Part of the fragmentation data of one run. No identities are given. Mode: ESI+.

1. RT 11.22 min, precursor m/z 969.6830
STRONG [33-100%]:
969.673
WEAK [0-8%]:
117.081, 174.883, 190.917, 491.414, 545.894, 627.146, 630.481, 633.917, 679.708, 722.228, 747.851, 748.466, 764.800, 771.521, 817.612, 853.388, 902.663

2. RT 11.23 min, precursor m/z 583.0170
STRONG [33-100%]:
200.856, 263.131, 287.096, 289.931, 311.064, 353.184, 356.046, 413.207, 460.207, 466.264, 480.340, 480.494, 547.071, 547.267, 555.329, 565.415

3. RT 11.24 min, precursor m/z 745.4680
STRONG [33-100%]:
745.470
MEDIUM [8-33%]:
80.950, 133.093, 139.988, 177.108, 257.127, 298.865, 320.942, 437.232, 483.812, 506.305, 531.045, 533.980, 556.498, 557.223, 570.193, 626.363, 703.258, 728.151
WEAK [0-8%]:
488.723

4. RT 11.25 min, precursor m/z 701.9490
STRONG [33-100%]:
701.958
WEAK [0-8%]:
89.058, 177.112, 226.948, 281.850, 345.253, 355.016, 429.090, 437.263, 477.276, 499.191, 503.315, 553.334, 617.115, 657.362, 680.387, 680.838

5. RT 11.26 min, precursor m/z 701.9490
STRONG [33-100%]:
701.953
MEDIUM [8-33%]:
133.085, 265.175, 402.223, 482.385, 555.954, 643.769
WEAK [0-8%]:
87.043, 161.117, 173.156, 225.058, 272.954, 321.249, 337.171, 389.172, 474.769, 481.988, 503.321, 528.207, 629.229, 637.061, 645.261, 683.522, 684.543, 688.398

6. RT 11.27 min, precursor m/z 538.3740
STRONG [33-100%]:
107.047, 112.104, 157.095, 175.074, 203.031, 214.078, 223.220, 237.116, 247.071, 256.271, 270.283, 282.286, 304.941, 332.231, 347.073, 357.230, 375.302, 400.309, 401.332, 413.814, 415.973, 418.326, 483.330, 488.265, 492.320, 493.319, 496.298, 512.160

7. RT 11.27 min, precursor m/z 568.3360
STRONG [33-100%]:
193.130, 238.182, 241.163, 243.098, 267.205, 299.261, 311.325, 314.026, 359.042, 367.210, 436.217, 451.193, 451.427, 475.013, 486.982, 487.796, 501.257, 502.227, 515.299, 523.136, 524.223, 527.160, 527.289, 532.326

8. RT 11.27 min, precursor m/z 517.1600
STRONG [33-100%]:
114.136, 140.070, 152.120, 184.077, 252.885, 285.276, 311.195, 323.202, 448.286, 448.337, 450.277, 456.052, 477.329
MEDIUM [8-33%]:
178.161, 207.058, 351.172, 404.181, 431.255, 481.288, 489.259

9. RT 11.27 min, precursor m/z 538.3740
STRONG [33-100%]:
206.143, 227.091, 231.096, 265.134, 270.167, 286.323, 287.192, 340.839, 352.082, 383.035, 392.310, 412.139, 414.306, 460.273, 479.268, 479.292, 487.804, 493.227, 497.326, 498.371, 499.139, 504.159, 507.307, 508.322, 524.406
MEDIUM [8-33%]:
233.125, 368.939, 386.205

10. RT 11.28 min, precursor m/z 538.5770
STRONG [33-100%]:
123.941, 167.006, 177.104, 265.103, 317.091, 326.010, 355.134, 380.763, 395.294, 398.757, 408.201, 408.259, 428.262, 447.280, 481.259, 502.264, 521.274
MEDIUM [8-33%]:
312.017, 337.077, 384.293, 466.130, 496.837, 498.313

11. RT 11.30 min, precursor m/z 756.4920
STRONG [33-100%]:
756.501
MEDIUM [8-33%]:
555.149, 576.283, 611.825, 667.471
WEAK [0-8%]:
115.074, 212.821, 251.193, 390.922, 395.891, 581.585, 605.912, 616.471, 628.197, 630.219, 639.171, 699.236, 742.166

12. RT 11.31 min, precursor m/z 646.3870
STRONG [33-100%]:
457.280, 502.268, 606.808
MEDIUM [8-33%]:
208.886, 210.087, 223.133, 285.957, 334.895, 360.085, 360.780, 367.153, 369.291, 386.179, 399.089, 403.337, 413.234, 415.091, 432.874, 465.300, 483.035, 517.216, 551.488, 561.144

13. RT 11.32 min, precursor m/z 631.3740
STRONG [33-100%]:
140.068, 157.046, 191.029, 210.098, 288.163, 306.127, 324.884, 354.331, 375.195, 400.960, 402.272, 416.654, 511.469, 549.357, 585.383, 591.183, 620.470
MEDIUM [8-33%]:
133.086, 279.121, 330.225, 345.318, 411.212, 584.481

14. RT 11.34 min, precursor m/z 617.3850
STRONG [33-100%]:
459.130, 617.387
MEDIUM [8-33%]:
117.093, 118.107, 157.092, 250.159, 365.200, 389.258, 436.028, 447.089, 447.306, 447.417, 473.778, 489.659, 536.734, 559.155, 582.373

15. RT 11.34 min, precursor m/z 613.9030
STRONG [33-100%]:
613.907
MEDIUM [8-33%]:
595.572
WEAK [0-8%]:
90.067, 125.026, 125.042, 125.058, 131.068, 199.099, 247.137, 258.102, 271.154, 283.843, 321.976, 332.945, 405.295, 451.091, 473.336, 473.350, 476.143, 479.291, 488.180, 491.302, 518.333, 531.431, 535.384, 572.360, 577.342, 600.841

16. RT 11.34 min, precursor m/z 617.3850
STRONG [33-100%]:
617.389
MEDIUM [8-33%]:
465.452, 535.301
WEAK [0-8%]:
57.031, 69.070, 158.980, 214.137, 282.277, 391.763, 397.825, 401.164, 457.270, 476.266, 492.056, 502.557, 547.264, 559.272, 580.398, 599.387, 605.395

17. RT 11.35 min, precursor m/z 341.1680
STRONG [33-100%]:
301.091, 324.192
MEDIUM [8-33%]:
85.105, 103.014, 113.989, 121.024, 137.062, 179.102, 186.063, 215.131, 215.143, 216.055, 220.109, 233.122, 237.121, 255.111, 261.125, 268.138, 280.129, 281.133, 281.157, 282.152, 295.154, 300.150, 323.011, 324.166, 324.240, 325.189

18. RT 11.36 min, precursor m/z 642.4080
STRONG [33-100%]:
642.407
MEDIUM [8-33%]:
191.131, 251.141, 280.798, 292.155, 322.206, 369.254, 376.312, 377.326, 393.345, 476.187, 501.365, 515.913, 596.437, 603.125
WEAK [0-8%]:
295.127, 302.980, 303.121, 320.117, 422.374, 481.731, 550.186, 567.370, 626.327

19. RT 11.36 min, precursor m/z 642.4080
STRONG [33-100%]:
89.068, 135.082, 149.029, 164.934, 186.120, 205.042, 251.201, 306.281, 313.232, 342.316, 354.891, 359.301, 376.312, 394.145, 431.240, 523.457, 583.210, 598.304, 599.368, 624.240

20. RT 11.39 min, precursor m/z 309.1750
STRONG [33-100%]:
79.055, 93.070, 98.957, 134.111, 149.062, 225.082, 233.165, 248.183
MEDIUM [8-33%]:
124.960, 137.037, 163.072, 168.974, 179.068, 183.919, 191.084, 225.071, 228.229, 270.106, 281.127, 291.234

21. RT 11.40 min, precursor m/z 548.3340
STRONG [33-100%]:
139.077, 147.044, 242.921, 266.122, 275.198, 286.147, 301.210, 377.306, 461.160, 502.368, 508.351
MEDIUM [8-33%]:
115.989, 232.170, 276.811, 321.008, 397.286, 457.256, 507.357, 533.145

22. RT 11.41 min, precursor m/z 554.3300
STRONG [33-100%]:
213.040, 217.036, 241.115, 258.250, 285.282, 327.204, 374.748, 389.199, 393.139, 394.893, 395.021, 409.175, 422.266, 428.136, 431.743, 436.310, 441.336, 525.342, 525.850, 541.357

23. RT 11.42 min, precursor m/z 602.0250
STRONG [33-100%]:
105.984, 107.965, 115.111, 290.148, 374.981, 413.263, 424.809, 428.904, 505.363, 507.372, 518.390, 559.374, 560.650, 580.019, 583.373, 602.018

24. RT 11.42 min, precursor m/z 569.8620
STRONG [33-100%]:
89.062, 112.112, 133.083, 133.088, 170.126, 173.128, 177.099, 177.120, 207.149, 213.153, 265.152, 270.266, 289.918, 327.270, 363.197, 369.072, 371.219, 371.237, 423.256, 439.945, 441.239, 452.289, 467.315, 505.946, 522.153, 541.287, 553.122, 553.509

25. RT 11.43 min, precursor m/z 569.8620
STRONG [33-100%]:
133.087, 177.114, 185.129, 191.101, 194.125, 217.087, 297.269, 329.161, 333.981, 350.184, 371.233, 381.287, 397.318, 403.229, 424.183, 425.308, 443.334, 496.312, 496.836, 508.211, 515.242, 524.445, 526.358, 529.303, 529.347, 534.551, 552.316, 560.356

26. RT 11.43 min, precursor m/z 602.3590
STRONG [33-100%]:
229.057, 413.791, 479.360, 505.346, 505.359, 541.395, 569.377
MEDIUM [8-33%]:
125.130, 131.112, 195.168, 217.979, 229.154, 254.843, 277.184, 291.000, 301.068, 301.218, 344.340, 391.977, 414.293, 510.352, 522.448, 558.441, 584.514, 586.136

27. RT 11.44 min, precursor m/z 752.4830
STRONG [33-100%]:
752.488
WEAK [0-8%]:
171.099, 297.088, 313.238, 325.186, 347.273, 381.030, 395.254, 420.267, 539.088, 541.203, 553.295, 553.695, 591.300, 598.811, 623.744, 638.367, 647.070, 702.856, 710.364, 718.359

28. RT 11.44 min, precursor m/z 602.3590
STRONG [33-100%]:
239.114, 248.089, 268.969, 277.244, 303.198, 307.849, 322.118, 344.141, 375.237, 418.446, 441.315, 490.027, 505.355, 513.442, 545.249, 545.408, 559.346, 562.326, 582.690, 585.458

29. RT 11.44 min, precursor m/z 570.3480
STRONG [33-100%]:
111.116, 169.994, 194.101, 365.231, 371.228, 496.317, 497.357, 513.087, 527.320
MEDIUM [8-33%]:
89.058, 133.088, 134.088, 135.082, 187.115, 191.123, 241.126, 274.258, 277.139, 320.213, 372.231, 401.148, 417.950, 419.070, 508.402, 524.356, 530.327

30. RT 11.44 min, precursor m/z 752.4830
STRONG [33-100%]:
752.490
MEDIUM [8-33%]:
267.838
WEAK [0-8%]:
131.051, 162.901, 277.223, 332.168, 407.291, 546.850, 548.495, 611.025, 617.051, 637.156, 639.908, 655.093, 661.832, 684.267

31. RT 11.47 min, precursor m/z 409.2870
STRONG [33-100%]:
189.077, 239.182, 265.205, 283.211, 342.116, 394.352
MEDIUM [8-33%]:
80.951, 135.053, 151.050, 186.871, 194.172, 207.026, 240.174, 250.873, 283.187, 289.185, 319.182, 337.152, 351.228, 363.216, 369.148, 374.301

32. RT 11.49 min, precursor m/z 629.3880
STRONG [33-100%]:
200.153, 223.158, 431.262, 545.288, 620.437
MEDIUM [8-33%]:
134.074, 145.089, 195.122, 221.140, 300.264, 328.203, 351.218, 401.982, 412.208, 431.363, 439.029, 442.262, 479.271, 527.417, 545.270, 554.276, 555.457, 586.309, 593.386, 612.212, 612.467, 612.507, 623.388

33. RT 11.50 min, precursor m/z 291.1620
STRONG [33-100%]:
80.955, 109.100, 131.089, 135.047, 177.006, 182.097, 194.109, 202.163, 208.100, 208.116, 220.126, 234.134, 235.133, 235.172, 237.095, 249.124, 277.087
MEDIUM [8-33%]:
129.043, 222.131, 248.108, 249.146

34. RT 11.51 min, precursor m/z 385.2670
STRONG [33-100%]:
133.104, 139.039, 368.297, 385.263
MEDIUM [8-33%]:
123.120, 159.082, 242.170, 279.180, 281.306, 288.149, 304.143, 324.190, 345.226, 345.259, 367.207

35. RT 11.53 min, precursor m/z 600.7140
STRONG [33-100%]:
81.031, 113.109, 215.143, 232.116, 254.136, 275.074, 282.258, 303.088, 311.210, 339.070, 359.122, 363.070, 389.403, 394.735, 406.708, 415.264, 453.732, 457.331, 466.322, 470.076, 536.993, 555.425, 563.607, 564.609, 564.646, 568.223, 584.325, 585.344

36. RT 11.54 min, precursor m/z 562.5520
STRONG [33-100%]:
562.557
MEDIUM [8-33%]:
86.073, 281.283, 282.270, 289.125, 334.287, 349.261, 364.880, 375.155, 483.301, 489.189
WEAK [0-8%]:
129.098, 189.156, 217.106, 219.017, 243.050, 253.167, 283.205, 285.094, 367.430, 440.815, 440.968, 480.976, 488.233, 509.037, 522.317, 527.355

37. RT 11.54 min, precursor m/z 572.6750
STRONG [33-100%]:
261.051, 388.120, 487.330, 495.268, 502.872, 534.342
MEDIUM [8-33%]:
184.877, 253.092, 289.096, 295.175, 329.030, 429.026, 445.286, 452.406, 455.304, 458.468, 460.295, 473.273, 511.336, 525.287, 546.131, 549.826, 556.864

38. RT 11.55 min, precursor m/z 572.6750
STRONG [33-100%]:
157.015, 192.078, 259.134, 303.132, 313.253, 321.170, 374.971, 406.043, 413.140, 420.672, 515.316, 544.969, 549.324, 557.816
MEDIUM [8-33%]:
174.141, 223.000, 233.112, 261.256, 300.178, 473.319, 488.355, 513.347

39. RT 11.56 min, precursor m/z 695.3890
STRONG [33-100%]:
695.399
MEDIUM [8-33%]:
479.262, 613.796
WEAK [0-8%]:
114.090, 158.937, 197.920, 258.163, 355.813, 387.931, 411.272, 479.278, 522.613, 609.845, 614.465, 674.814

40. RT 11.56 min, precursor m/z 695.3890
STRONG [33-100%]:
252.153, 383.118, 479.280, 656.262
MEDIUM [8-33%]:
226.112, 238.214, 257.174, 301.891, 319.197, 331.212, 397.220, 400.769, 416.317, 479.345, 480.883, 503.002, 528.900, 545.713, 588.704, 608.877, 649.297, 678.366

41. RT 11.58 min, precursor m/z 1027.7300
STRONG [33-100%]:
1027.742
MEDIUM [8-33%]:
175.145, 699.899, 714.108, 820.430, 900.736, 945.997, 946.965, 986.557
WEAK [0-8%]:
694.551, 1009.773

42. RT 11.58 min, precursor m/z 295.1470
STRONG [33-100%]:
82.077, 91.061, 95.092, 106.076, 133.069, 135.082, 157.103, 161.139, 177.053, 177.097, 191.076, 201.041, 224.142, 235.145, 239.106, 252.088, 281.177
MEDIUM [8-33%]:
79.056, 95.048, 103.052, 116.057, 124.993, 137.101, 185.128, 193.088, 199.034, 221.118, 253.175

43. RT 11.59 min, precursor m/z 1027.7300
STRONG [33-100%]:
1027.716
MEDIUM [8-33%]:
525.752
WEAK [0-8%]:
207.077, 297.324, 582.000, 605.018, 634.167, 664.439, 689.345, 767.665, 800.648, 865.572, 896.710, 922.734, 954.764, 979.590, 982.864

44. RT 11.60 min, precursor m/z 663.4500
STRONG [33-100%]:
131.064, 136.079, 237.154, 237.889, 239.850, 244.073, 288.978, 300.181, 353.278, 385.185, 401.210, 452.321, 470.284, 497.238, 507.466, 511.855, 536.857, 559.092, 559.649, 563.277, 584.870, 599.335, 618.440, 624.294, 629.340, 645.897, 646.357, 663.452

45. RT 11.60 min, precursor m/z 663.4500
STRONG [33-100%]:
84.965, 203.138, 334.874, 340.194, 365.770, 376.323, 396.248, 396.905, 432.253, 445.288, 511.350, 532.253, 533.209, 534.230, 563.430, 577.291, 577.448, 587.876, 597.343, 597.365, 606.078, 616.945, 622.325, 623.331, 623.404, 624.198

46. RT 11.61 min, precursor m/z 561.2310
STRONG [33-100%]:
231.071, 256.018, 277.194, 350.792, 470.011, 487.196, 526.350
MEDIUM [8-33%]:
100.111, 221.137, 248.064, 287.133, 365.157, 382.875, 393.136, 399.228, 427.265, 443.281, 448.352, 487.272, 520.255, 520.366, 533.971, 543.313, 551.164

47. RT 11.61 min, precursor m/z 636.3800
STRONG [33-100%]:
96.083, 151.088, 207.074, 280.138, 303.156, 310.143, 339.134, 349.089, 419.229, 420.280, 426.183, 426.308, 428.674, 432.879, 448.127, 499.660, 566.528, 574.460, 608.379
MEDIUM [8-33%]:
299.032, 570.156, 604.806

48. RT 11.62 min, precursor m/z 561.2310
STRONG [33-100%]:
101.063, 137.127, 145.019, 150.115, 229.154, 242.849, 255.150, 275.110, 283.849, 295.189, 309.142, 338.242, 345.277, 357.180, 388.249, 416.836, 419.263, 444.284, 447.290, 447.353, 461.400, 478.922, 512.317, 515.284, 516.279, 516.844, 525.287, 544.651

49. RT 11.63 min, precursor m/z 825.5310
STRONG [33-100%]:
239.198, 444.277, 521.175, 589.465, 605.047, 751.468, 767.463, 783.776, 810.563

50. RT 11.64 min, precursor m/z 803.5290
STRONG [33-100%]:
803.519
MEDIUM [8-33%]:
135.050, 418.858
WEAK [0-8%]:
89.060, 269.196, 305.882, 517.668, 569.394, 592.911, 602.324, 689.814, 701.368, 758.973, 785.031

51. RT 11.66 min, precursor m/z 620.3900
STRONG [33-100%]:
101.095, 108.086, 156.993, 210.855, 221.126, 365.215, 385.011, 394.104, 476.124, 478.285, 499.129, 525.846, 531.283, 538.745, 580.322, 584.326, 586.314

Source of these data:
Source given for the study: cover crops
Preparation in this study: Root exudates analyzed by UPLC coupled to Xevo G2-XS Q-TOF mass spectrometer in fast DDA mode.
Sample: material: root exudate
Data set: CoverCrop RootExudates LCMS/MS DDA
Accession: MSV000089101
